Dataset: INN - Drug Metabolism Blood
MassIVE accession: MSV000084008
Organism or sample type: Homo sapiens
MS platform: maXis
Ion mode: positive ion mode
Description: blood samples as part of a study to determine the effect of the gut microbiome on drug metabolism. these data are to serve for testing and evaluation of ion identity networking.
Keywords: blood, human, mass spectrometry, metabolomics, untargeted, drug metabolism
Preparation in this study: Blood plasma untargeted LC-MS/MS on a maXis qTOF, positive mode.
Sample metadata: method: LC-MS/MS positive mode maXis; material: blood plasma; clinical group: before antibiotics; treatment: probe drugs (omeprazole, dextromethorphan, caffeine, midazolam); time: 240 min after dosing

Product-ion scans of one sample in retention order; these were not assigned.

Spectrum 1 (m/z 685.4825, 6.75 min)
352.8964:100 519.2764:98 683.4634:90 363.2039:83 487.0682:68 682.6064:65 140.9109:58 167.0712:58 247.8589:58 400.7178:57 380.0074:53 146.9382:52 180.8724:50 507.2004:50 659.6623:50 344.7782:43 400.9936:43 553.3341:43 654.0552:43 294.1820:42 342.7832:42 609.3882:38 254.8327:37 489.2647:35 677.0751:35 355.7324:33 475.8071:33 651.1558:33 196.1470:32 196.8673:27

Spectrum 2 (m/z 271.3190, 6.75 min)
255.2518:100 242.2001:74 268.8737:43 225.0291:41

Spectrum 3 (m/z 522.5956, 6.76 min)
522.5954:100 190.9005:22 519.3292:11 282.9996:9 158.9685:8 357.1182:8 137.0480:8 187.1009:8 351.0150:8 478.8258:8 306.9243:7 479.0378:7 296.9951:7 322.9400:7 226.9524:7 316.8412:6 271.1337:6 190.8692:6 463.8015:6 184.8887:6 381.1421:5 396.1134:5 206.9179:5 211.0913:5 284.9108:5 403.2611:5 500.0589:5 272.2949:4 307.1083:4 474.1976:4 196.8647:4 270.3153:4 519.2396:4

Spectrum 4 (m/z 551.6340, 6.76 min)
551.6349:100 216.9248:17 336.9535:9 298.3544:9 518.3275:9 361.1707:9 186.0817:8 497.3516:8 549.3641:8 236.9936:8 549.7626:8 137.0545:8 138.9055:7 197.9296:7 532.5588:7 340.7749:7 548.0566:7 549.5468:7 178.1016:6 482.6841:6 273.8803:6 422.8341:6 383.2084:5 244.8493:5 508.7957:5 296.3359:4 309.1093:4 320.1461:4 515.0285:4 313.3224:4 419.1888:4 262.9270:4

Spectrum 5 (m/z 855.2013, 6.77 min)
855.2040:100 190.9073:22 356.0700:20 355.0697:19 394.0407:17 281.0511:16 357.0762:14 447.1194:14 431.0790:13 192.9081:13 403.7419:13 269.0051:12 343.0185:12 303.8074:11 149.0447:10 402.7400:10 853.2489:10 648.5596:10 823.9407:10 181.0789:9 796.6599:9 134.0118:9 232.1222:9 358.0538:9 687.8899:9 425.7511:9 446.9180:8 673.5210:8 285.0015:8 377.7420:8 273.1077:8 329.9412:8 283.8452:8 297.0831:8 529.0807:8 853.5712:8

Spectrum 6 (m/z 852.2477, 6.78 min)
355.0693:100 371.1012:56 372.1066:37 356.0657:27 503.1024:27 357.0700:24 429.0909:20 445.1143:19 297.0790:16 299.0644:16 315.0861:15 585.6134:15 300.0663:15 448.1137:15 360.0456:14 446.1243:14 447.7068:14 210.0222:14 281.0446:14 342.0316:14 346.7686:14 850.6100:14 200.9509:13 282.0493:13 849.7245:13 318.7809:13 515.3163:13 359.0641:12 807.4233:12 449.8746:12 527.3500:12 266.9811:12 648.5375:11 404.7593:11 225.0659:10 320.8594:10

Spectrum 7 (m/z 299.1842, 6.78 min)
299.1880:100 163.0120:12 197.1328:9 172.9157:7

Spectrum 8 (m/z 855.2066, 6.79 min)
855.2004:100 356.0706:24 371.1043:24 217.7788:12 358.0650:11 374.1098:11 299.0634:10 224.0617:10 355.0682:9 359.0327:8 373.1092:8 342.0197:8 283.0568:7 229.2361:7 282.9976:7 357.0672:7 430.1012:7 727.3205:6 260.8392:6 429.0795:5 522.6522:5 287.0135:5 447.1175:5 465.6804:5 281.0594:5 372.1025:5 770.4074:5 852.2426:5 237.0964:5 294.9432:5 633.3923:5 342.7728:5 625.3524:5 853.2231:5 184.8913:4 531.8093:4

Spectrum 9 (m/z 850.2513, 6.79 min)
355.0687:100 371.0977:94 299.0595:92 359.0269:82 445.1215:77 429.0891:58 372.1079:46 267.0001:39 356.0715:33 223.0664:32 297.0876:30 782.5630:28 281.0493:28 373.0898:24 224.0672:24 430.0923:24 448.1094:24 519.1640:24 360.0310:22 431.0813:22 285.0126:20 519.1302:20 446.1234:19 504.1099:19 647.5517:18 850.2550:18 503.1134:18 267.9993:17 358.0726:16 299.1172:16 225.0432:15 281.8527:14 298.0745:14 663.1140:14 464.1263:14 707.1752:14

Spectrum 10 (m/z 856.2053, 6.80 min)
856.2064:100 355.0674:15 373.1087:15 374.1140:15 372.1042:14 356.0847:12 431.0862:9 300.0656:8 357.0756:8 447.1189:8 343.0243:7 619.5310:7 416.7703:6 548.9252:6 559.0775:6 176.9328:6 381.1022:6 798.9672:6 301.0726:6 527.8103:6 169.0401:6 853.2455:6 190.8985:6 400.9825:6 448.1228:6 621.9674:6 653.5529:6 532.6963:5 224.0665:5 282.0564:5 303.9201:5 372.8200:5 216.9280:5 358.0659:5 650.6806:5 207.0428:5

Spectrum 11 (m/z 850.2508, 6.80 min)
371.0961:100 355.0708:97 373.0974:94 445.1241:76 429.0910:74 356.0732:51 446.1169:42 281.0477:33 223.0695:32 341.0147:30 514.7398:29 357.0695:28 286.0161:25 225.0493:24 216.9269:23 372.0947:23 298.1107:23 299.0710:21 359.0310:21 282.9829:20 437.2057:20 492.2330:20 360.0223:19 420.8041:19 850.2487:19 519.1080:19 558.8769:19 373.0508:18 239.1056:17 260.9260:17 556.8636:17 256.9075:16 430.0947:16 224.0602:16 343.0128:16 453.7531:16

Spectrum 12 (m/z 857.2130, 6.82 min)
855.2053:100 857.2117:56 647.5507:13 373.1017:9 358.8189:8 521.9266:8 234.9701:8 687.9067:8 220.9094:7 447.1254:7 310.1707:7 359.0259:7 524.8614:7 655.8502:7 662.5356:7 183.9603:6 193.9917:6 231.0618:6 352.9008:6 392.8047:6 407.7283:6 450.1124:6 190.9051:6 376.7839:6 517.8264:6 404.7900:6 107.9685:6 354.2628:6 411.7614:6 569.9954:6 783.4440:6 136.0357:6 373.0769:6 581.1397:6 686.4278:6 719.3894:6

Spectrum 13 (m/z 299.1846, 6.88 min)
299.1839:100 184.8896:13 107.9686:6 253.1885:5 90.9758:4

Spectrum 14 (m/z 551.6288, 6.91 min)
551.6336:100 158.9644:23 80.9470:15 286.9634:14 135.0033:14 216.9242:14 208.8234:14 549.3594:12 297.3383:11 340.8555:11 387.2025:11 213.9861:10 212.8984:10 324.8945:10 297.3043:9 298.3429:9 327.3494:9 323.1146:8 417.6901:8 548.4017:8 549.4454:8 176.0388:8 281.0500:8 300.8119:8 469.1964:8 312.7567:7 173.1528:7 184.8895:7 513.3400:6 82.9468:6 271.2397:6 340.9651:6 424.9096:6 509.3802:6 315.1932:6 229.0507:6

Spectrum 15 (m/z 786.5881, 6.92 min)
184.0744:100 786.5975:43 782.5732:14 783.5744:13 185.0808:10 724.4818:7 506.3584:7 158.9649:6 216.9208:6 184.0326:5 175.0309:5 599.5072:5 242.0955:4 226.9615:4 658.7556:4 688.3454:4 323.1812:4 233.8828:4 649.5706:4 742.9371:4 223.8869:4 261.8867:4 454.7834:4 125.0373:4 374.2382:4 607.9325:4 186.0807:4 405.7302:4 447.8228:3 517.0620:3 524.3666:3 351.2228:3 617.8976:3 196.8622:3 440.7773:3 578.5091:3

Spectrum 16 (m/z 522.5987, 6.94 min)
522.5971:100 80.9485:16 208.9188:10 342.7581:10 138.9090:10 245.1194:10 184.8931:9 198.8545:9 294.9309:9 216.9184:9 352.2162:9 318.9869:9 320.8620:9 196.8664:8 485.8939:8 187.9487:8 324.8114:8 209.0772:7 286.8372:7 286.9911:7 298.9559:7 158.9646:6 325.8177:6 382.9616:6 519.4669:6 167.0374:6 226.9616:6 223.0672:5 520.5891:5 519.2560:5 318.9613:4 520.2666:4

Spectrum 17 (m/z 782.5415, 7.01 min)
184.0748:100 599.5107:17 600.5064:15 249.0763:12 725.5334:12 539.7341:11 355.0626:11 438.1920:10 597.4948:10 648.5706:10 405.0279:9 280.9331:9 306.8959:9 281.8543:9 124.9878:9 168.0589:9 354.8102:9 665.5249:8 724.4980:8 449.8082:8 522.8313:8 611.4881:8 146.9839:8 723.5023:8 780.5039:8 780.5548:8 200.0228:7 272.9615:7 379.1454:7 570.6501:7 579.5315:7 276.7723:7 349.1802:7 447.8531:7 107.9636:7 344.8667:7

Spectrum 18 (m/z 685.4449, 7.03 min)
685.4382:100 683.4236:14 158.9649:10 218.9186:9 82.9455:8 226.9610:8 184.8551:7 196.8660:7 217.9343:7 274.8688:7 380.9923:7 434.0647:7 346.1749:7 426.7936:7 310.7995:6 123.1143:6 234.9019:6 319.8155:6 577.8494:6 350.8010:6 519.7259:6 564.7667:6 610.4031:6 275.9432:5 206.8984:5 354.8936:5 666.5766:5 483.0930:5 296.7773:5 392.7905:5 254.2478:5 284.8090:4 315.1156:4 663.0049:4 216.9217:4 362.9170:4

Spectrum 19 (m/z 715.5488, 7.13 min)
647.5549:100 648.5565:31 649.5703:18 297.2387:10 670.7454:10 452.9005:9 645.1379:9 419.1822:9 216.9279:9 447.3391:9 518.7170:8 411.8616:8 418.7405:8 280.8699:8 310.8535:8 323.8636:8 411.2350:8 510.9273:8 314.3202:8 266.8567:7 343.2303:7 575.7121:7 405.1174:7 523.0742:7 284.8986:7 588.8114:7 302.9593:7 418.9868:7 546.6189:7 656.5322:7 480.7395:6 461.8710:6 383.3077:6 352.8033:6 380.7628:5 448.9767:5

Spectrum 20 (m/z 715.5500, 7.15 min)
647.5620:100 648.5590:32 208.8898:11 284.8141:11 206.8862:10 490.9624:9 234.9722:8 355.3616:8 328.1880:7 380.7739:7 713.6434:7 324.8036:6 380.8879:6 409.8015:6 436.9158:6 713.5682:6 576.6512:6 650.5623:6 158.9627:6 218.9201:6 373.2401:6 712.5687:6 411.1158:5 259.0278:5 381.2994:5 445.1249:5 405.8033:5 138.9098:5 329.8399:4 302.8410:4 414.1282:4 437.2009:4 649.9852:4 313.9435:4 342.7705:4 389.9149:4

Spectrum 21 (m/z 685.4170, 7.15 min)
311.8989:100 519.2823:98 348.0572:86 683.4250:84 358.8197:80 479.1314:80 80.9485:78 176.9352:78 420.8862:78 343.8698:68 571.3884:68 443.0290:64 218.9260:60 106.9498:58 133.9841:56 447.1034:54 368.0035:52 682.3821:52 683.5277:52 642.9133:50 242.1119:48 293.1772:48 401.9797:48 216.9236:46 315.1844:46 520.9496:46 498.9247:42 502.9556:42 196.1008:40 289.8408:40 521.3020:40 359.8777:38 439.1879:38 341.0267:36 637.2838:36

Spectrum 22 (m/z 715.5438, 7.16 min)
647.5638:100 648.5715:52 208.8971:18 713.3575:15 423.2132:14 380.9901:13 384.8843:13 302.9605:12 462.9167:12 268.9663:12 308.9294:11 366.8108:11 269.1587:11 412.8502:10 647.4904:10 226.9566:10 352.8985:10 250.9052:10 259.2746:10 414.7992:10 689.4736:9 713.5400:9 464.7963:9 600.7579:9 649.5570:9 650.5618:9 184.8850:9 255.9828:9 310.9332:9 440.9403:9 158.9670:8 605.1371:8 90.9766:8 343.7731:8 446.8209:8 220.8390:8

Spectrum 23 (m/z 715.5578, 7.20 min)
647.5594:100 648.5692:43 206.8968:19 257.9526:15 649.5668:14 208.8933:13 388.7567:12 382.9096:12 645.4277:10 419.0985:10 649.5973:10 158.9645:10 350.8692:10 595.4539:10 90.9778:9 421.8861:9 454.7082:9 272.9708:9 305.0927:9 451.7235:9 361.7920:9 296.0958:8 479.7340:8 226.9589:8 381.3036:8 284.8248:7 546.9855:7 435.4497:7 445.1193:7 631.3840:6 190.9043:6 208.8614:6 583.2429:6 215.0317:6 310.8502:6 314.8419:6

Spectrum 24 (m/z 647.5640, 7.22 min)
148.9373:100 645.5292:74 140.9061:60 606.9590:50 308.8146:48 216.9271:44 256.8108:42 415.0884:41 631.4056:41 437.1832:40 587.5551:40 485.2300:38 408.9652:35 479.8452:34 283.9904:33 313.0255:33 313.8851:33 314.7849:33 480.2749:31 576.9595:31 346.9944:30 421.9241:29 554.9482:29 632.6326:29 153.0783:28 206.1349:28 218.9236:27 299.1250:27 352.8067:27 291.2301:26 316.8513:26 438.8190:26 463.2032:22 477.0282:22 608.5807:22 645.4231:22

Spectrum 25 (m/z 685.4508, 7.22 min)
226.9561:100 513.9388:45 619.5322:42 511.7193:40 190.9026:39 255.9858:39 439.0627:38 478.8409:38 254.8295:34 446.7916:32 683.5912:31 354.8809:30 457.1192:30 459.7687:30 587.4216:30 683.3209:30 132.9858:28 178.9034:28 471.7928:28 497.9963:28 645.9689:27 683.3935:27 378.8271:26 539.7726:26 623.8591:26 534.9594:25 308.1589:24 414.9725:24 528.4409:24 342.7795:23 531.4510:23 397.1846:19 527.2362:19 658.7653:17

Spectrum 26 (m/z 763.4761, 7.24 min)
647.5530:100 184.0757:60 648.5650:58 101.0734:26 760.6084:20 761.5894:17 430.1316:14 706.8156:14 328.8434:11 713.9424:11 336.8220:10 607.0256:10 310.1633:10 369.7992:10 571.0677:10 370.3586:9 608.6323:9 256.8187:9 270.0597:9 198.8625:8 392.8027:8 138.9102:8 284.9054:7 216.9135:7 321.1357:7 462.9381:6 595.0239:6 434.9885:6 399.1795:5 463.3615:5 761.5333:5 649.5557:5 724.9773:5 388.7603:5 430.0535:4

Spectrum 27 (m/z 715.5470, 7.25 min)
647.5623:100 648.5594:33 649.5560:12 90.9763:12 149.0222:5 292.8531:5 241.1189:4 713.6614:4 659.3786:4 666.8745:4 216.9207:4 546.8357:4 649.1622:4 481.7976:4 602.8706:4 521.0586:4 528.2280:4 631.9845:4 646.2926:4 668.9069:4 655.0284:3 374.8282:3 410.8596:3 593.7620:3 712.4424:3 184.8895:3 579.9843:3 712.6558:3 712.9919:3 365.7703:3 566.8755:3 580.9413:3 645.4395:3 666.7687:3 186.1038:3 284.8208:3

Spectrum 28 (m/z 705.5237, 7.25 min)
80.9482:100 647.5518:47 705.5291:41 663.4512:28 82.9472:27 401.7459:18 272.9749:13 648.5763:13 703.4597:13 658.9049:12 476.1426:12 259.9178:11 504.8972:11 268.9638:11 643.5262:11 703.5179:11 703.5786:10 353.1841:10 702.4502:10 404.9089:9 474.9255:9 226.9421:9 294.9432:9 264.9831:8 356.7627:8 367.1333:8 367.8981:8 270.8703:8 289.9190:8 321.8839:8 467.2854:8 504.8354:8 647.4927:8 217.0387:8 379.7553:8 277.8754:7

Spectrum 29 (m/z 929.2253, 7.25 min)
929.2151:100 647.5695:82 356.0670:51 371.1102:42 372.1030:31 298.0984:25 373.1084:23 306.8337:23 445.1180:21 760.5928:21 355.0570:18 927.2666:18 484.7769:17 284.1587:17 288.9386:17 343.0167:17 246.9953:16 897.8120:16 221.0817:16 374.1030:16 707.0792:16 758.5699:16 432.0935:15 874.0165:15 889.5439:15 584.0631:15 648.5801:14 140.9020:14 200.9157:14 184.0712:13 147.0069:13 294.9355:13 364.8378:13 519.1401:13 891.2262:13 302.9736:12

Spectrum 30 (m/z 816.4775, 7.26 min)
647.5610:100 648.5557:39 649.5687:27 647.4974:10 639.5237:10 184.0770:8 646.9755:8 814.0463:8 578.8895:8 454.9810:7 479.0013:7 158.9671:7 420.8736:7 480.9443:7 106.0118:7 185.0754:7 411.7511:6 446.8643:6 624.9376:6 316.8560:6 417.7771:6 497.2726:6 769.9223:6 814.6243:6 376.9569:6 188.9875:6 625.6345:6 332.9313:5 650.9033:5 674.9890:5 479.1557:5 502.0209:5 671.0463:5 527.8137:5 236.9917:5 679.7390:5

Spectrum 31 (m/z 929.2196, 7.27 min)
929.2283:100 355.0683:39 373.0865:35 647.5764:31 80.9484:23 299.0625:18 430.0914:17 371.0974:16 308.8235:16 355.3062:15 447.1206:15 339.0350:14 217.1949:13 356.0660:13 372.0984:13 146.9813:13 237.0200:12 648.5870:12 341.0225:12 357.0598:12 285.0104:11 301.0685:11 306.8244:11 925.2538:11 507.1195:11 341.1051:10 604.8459:10 705.5262:10 596.1417:10 662.6751:10 743.5286:10 526.9483:10 648.5494:10 760.8264:10 530.6918:9 629.0401:9

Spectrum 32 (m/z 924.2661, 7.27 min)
371.1047:100 372.1085:43 355.0705:39 356.0725:34 281.0499:32 429.0815:27 223.0686:24 359.0255:21 446.1231:17 298.0839:17 431.0933:17 274.9393:16 299.0627:15 445.1195:15 357.0773:15 924.2667:15 489.7871:15 285.0108:14 647.5602:13 529.9153:13 889.5406:13 663.5296:13 294.9431:11 890.2456:11 792.1438:11 339.0439:10 361.0224:10 456.8391:10 350.2071:10 540.8029:10 876.4094:10 619.7184:9 432.0720:9 532.8354:9 594.7869:9 447.1083:9

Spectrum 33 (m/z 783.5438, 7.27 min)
184.0745:100 647.5523:75 648.5670:56 162.9092:20 158.9667:17 185.0691:14 663.4310:12 161.0228:12 122.0987:11 486.3090:11 781.6849:11 177.1250:11 405.1392:11 109.1090:10 334.8389:10 549.9810:10 284.9797:9 296.8693:9 357.1649:9 385.1053:9 549.9543:8 613.9667:8 186.0798:8 254.8230:8 578.5027:8 599.5111:8 448.7660:8 623.0270:8 208.8954:7 600.5074:7 648.0235:7 740.4582:7 781.2114:7 327.2992:7 591.0038:7 744.9976:6

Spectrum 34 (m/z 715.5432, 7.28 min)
647.5590:100 648.5539:43 90.9762:14 216.9236:9 648.4893:7 649.5612:6 670.5723:5 314.8668:4 654.0189:4 324.1372:3 580.8090:3 241.1384:3 424.8245:3 647.3951:3 407.7560:3 383.0176:3 494.9337:3 647.0844:3 711.4177:3 490.9340:2 640.1810:2 646.4758:2 129.9869:2 431.0894:2 647.4737:2 650.5734:2 185.0802:2 578.6884:2 692.9734:2 713.4513:2 713.6120:2 371.1714:2 403.2863:2 480.8357:2 635.7100:2 671.1562:2

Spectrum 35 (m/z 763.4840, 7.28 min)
647.5585:100 184.0739:51 648.5656:25 761.6005:18 760.5939:17 228.8905:9 722.6836:8 516.8804:7 649.5383:7 504.9911:7 101.0670:7 158.9919:7 184.0489:7 759.5645:6 297.9579:6 705.5200:6 135.0032:6 300.9911:6 342.7773:6 554.7101:5 599.4517:5 647.4102:5 260.0436:5 726.5503:5 300.8288:5 332.9505:5 514.7776:5 614.4630:5 719.0002:5 376.9114:5 378.1434:5 646.9844:5 306.9871:5 348.8789:5 648.4811:5 639.1696:4

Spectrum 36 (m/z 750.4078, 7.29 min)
709.3812:100 710.3770:42 711.3785:35 712.3847:24 216.9254:9 361.2964:9 441.2728:8 747.5072:8 365.2939:7 693.3434:7 113.0653:7 363.2894:7 564.3678:6 592.9989:6 711.1782:6 211.0909:6 269.0991:6 586.0746:6 714.2001:6 402.2408:6 667.0641:5 696.3492:5 165.1105:5 391.0530:5 489.1953:5 536.7389:5 589.7498:5 170.9608:5 465.2228:5 487.1560:5 584.8352:5 347.1238:5 300.0350:5 713.0382:5 306.8257:4 342.7863:4

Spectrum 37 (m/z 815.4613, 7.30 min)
647.5662:100 648.5662:73 264.8524:12 757.5220:9 813.6857:9 185.0779:8 751.4146:8 401.8947:8 325.1646:7 158.9640:7 512.9886:7 388.2873:7 443.0718:7 811.5746:6 477.9142:6 206.8926:6 354.9905:5 649.5726:5 753.4736:5 773.0370:5 647.3042:5 410.7549:5 515.8397:5 481.8859:5 738.5328:5 705.0575:4 216.9277:4 503.3783:4 649.0568:4 650.5847:4 813.6324:4

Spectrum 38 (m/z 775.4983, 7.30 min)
647.5573:100 648.5536:40 147.0705:10 434.2523:10 400.7280:9 649.5491:9 567.1101:8 455.2807:8 397.0675:8 488.8111:8 243.9486:8 355.0722:8 384.0512:8 203.9370:7 259.0583:7 537.0356:7 607.1687:7 617.7921:7 771.4938:7 705.4478:7 298.8754:7 475.3437:6 294.9913:6 603.4406:6 216.9146:5 344.7784:5 447.1203:5 502.7944:5 288.1876:5 437.1947:5 608.6458:5 521.0426:5 539.6952:5 551.3193:5 601.4058:5 651.0195:5

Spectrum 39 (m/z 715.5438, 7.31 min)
647.5569:100 648.5573:39 649.5621:23 647.4918:8 90.9763:7 381.2963:6 713.6283:6 217.0820:6 585.8186:5 712.3798:5 329.2431:5 137.1344:5 715.5386:5 473.2965:4 420.8870:4 123.1131:4 377.2885:4 380.7184:4 343.2249:4 648.4512:3 650.5121:3 711.5437:3 183.0726:3 656.5921:3 519.4272:3 602.7897:3 614.5289:3 657.3658:3 410.8514:3 411.8643:3 582.8051:3 649.4743:3 179.1833:2

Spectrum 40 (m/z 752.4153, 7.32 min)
709.3820:100 711.3808:46 710.3854:43 712.3786:24 693.3480:16 694.3498:9 253.0665:8 471.1419:6 321.2614:6 516.8022:5 695.3445:5 299.0242:5 713.3808:5 487.1830:5 574.2606:5 80.9477:5 708.7441:5 721.5062:5 735.3754:5 400.9649:4 316.1143:4 195.0268:4 323.3053:4 474.1715:4 749.4351:4 638.8627:4 341.0152:4 490.5044:4 553.9852:4 584.8052:4 207.1002:4 329.1682:4 460.1411:4 489.0435:4 587.0881:4 329.8398:4
